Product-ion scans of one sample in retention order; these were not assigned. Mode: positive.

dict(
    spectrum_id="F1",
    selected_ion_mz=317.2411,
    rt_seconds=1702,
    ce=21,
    data=[(54.5090, 14), (78.3295, 14), (85.8817, 13), (100.4814, 15), (102.1278, 64), (187.4966, 13), (194.6007, 14), (203.0850, 100), (233.6944, 13), (280.6327, 13)]
)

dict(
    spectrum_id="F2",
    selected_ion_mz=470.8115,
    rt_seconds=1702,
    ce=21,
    data=[(83.0063, 62), (113.1452, 72), (144.8537, 59), (228.7575, 68), (275.1294, 64), (363.7903, 100)]
)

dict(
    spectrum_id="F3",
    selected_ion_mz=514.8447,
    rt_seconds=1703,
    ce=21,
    data=[(57.9236, 19), (203.0852, 100), (203.0972, 17), (238.1915, 17), (354.9998, 16), (397.3164, 19)]
)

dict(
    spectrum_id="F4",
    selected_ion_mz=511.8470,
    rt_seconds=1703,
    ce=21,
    data=[(54.7913, 100), (60.3308, 99), (60.4229, 94), (60.7587, 94), (66.0740, 97), (69.3462, 91), (70.8130, 94), (77.1505, 91), (139.6238, 79), (152.4495, 84), (343.0381, 99)]
)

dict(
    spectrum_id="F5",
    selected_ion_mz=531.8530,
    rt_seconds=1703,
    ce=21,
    data=[(196.2320, 21), (203.0849, 100), (241.0481, 15), (342.9127, 19)]
)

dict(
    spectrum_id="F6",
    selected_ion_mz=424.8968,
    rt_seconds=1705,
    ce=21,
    data=[(52.0519, 23), (106.9684, 22), (158.9642, 100), (190.2310, 26), (208.1367, 23), (288.9211, 28), (424.8978, 56)]
)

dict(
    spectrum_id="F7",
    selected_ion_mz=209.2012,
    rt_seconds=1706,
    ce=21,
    data=[(149.0233, 4), (203.0849, 11), (209.2011, 100)]
)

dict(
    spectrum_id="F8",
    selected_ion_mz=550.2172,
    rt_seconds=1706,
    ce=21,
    data=[(70.9066, 84), (74.0146, 99), (91.9057, 93), (95.1024, 88), (138.8555, 100), (155.1297, 88), (203.0706, 84), (235.2757, 88), (295.1056, 88), (308.0697, 85), (370.3612, 90), (437.1589, 100), (533.1928, 97)]
)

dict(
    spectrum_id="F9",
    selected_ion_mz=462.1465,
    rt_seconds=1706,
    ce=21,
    data=[(125.1432, 58), (126.0314, 60), (173.8860, 63), (178.8197, 65), (200.0824, 58), (202.0898, 100), (297.8864, 60), (309.9097, 65)]
)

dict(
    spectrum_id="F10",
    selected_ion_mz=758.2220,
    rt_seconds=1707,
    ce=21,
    data=[(149.0450, 7), (167.0553, 3), (209.9176, 3), (221.0842, 5), (225.0432, 5), (239.0948, 8), (281.0511, 10), (285.0101, 2), (299.0615, 31), (341.0192, 4), (344.9769, 5), (354.8070, 2), (355.0693, 12), (359.0286, 18), (383.8020, 3), (415.0360, 11), (429.0898, 12), (458.1358, 3), (503.1073, 7), (728.2604, 3), (758.2214, 100)]
)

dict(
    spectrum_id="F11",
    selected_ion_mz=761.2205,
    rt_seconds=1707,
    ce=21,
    data=[(88.1076, 8), (149.0442, 9), (184.0734, 37), (282.0498, 9), (300.0623, 15), (359.0288, 9), (361.0271, 10), (372.8268, 8), (489.1764, 8), (506.1069, 10), (573.5682, 8), (604.7836, 8), (761.2202, 100)]
)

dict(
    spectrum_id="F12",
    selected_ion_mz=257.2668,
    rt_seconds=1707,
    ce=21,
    data=[(89.0227, 6), (197.7681, 7), (257.2669, 100)]
)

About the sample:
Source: Homo sapiens; human cytomegalovirus
Instrument: Thermo Orbitrap Exploris 240
Run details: treatment: HCMV infection with phosphonoacetic acid; material: cultured primary fibroblast cells; time: 72 hours post infection; dose: 100 ug/mL; method: positive mode, reversed phase C18; strain: primary human foreskin fibroblasts (HFF)
Title: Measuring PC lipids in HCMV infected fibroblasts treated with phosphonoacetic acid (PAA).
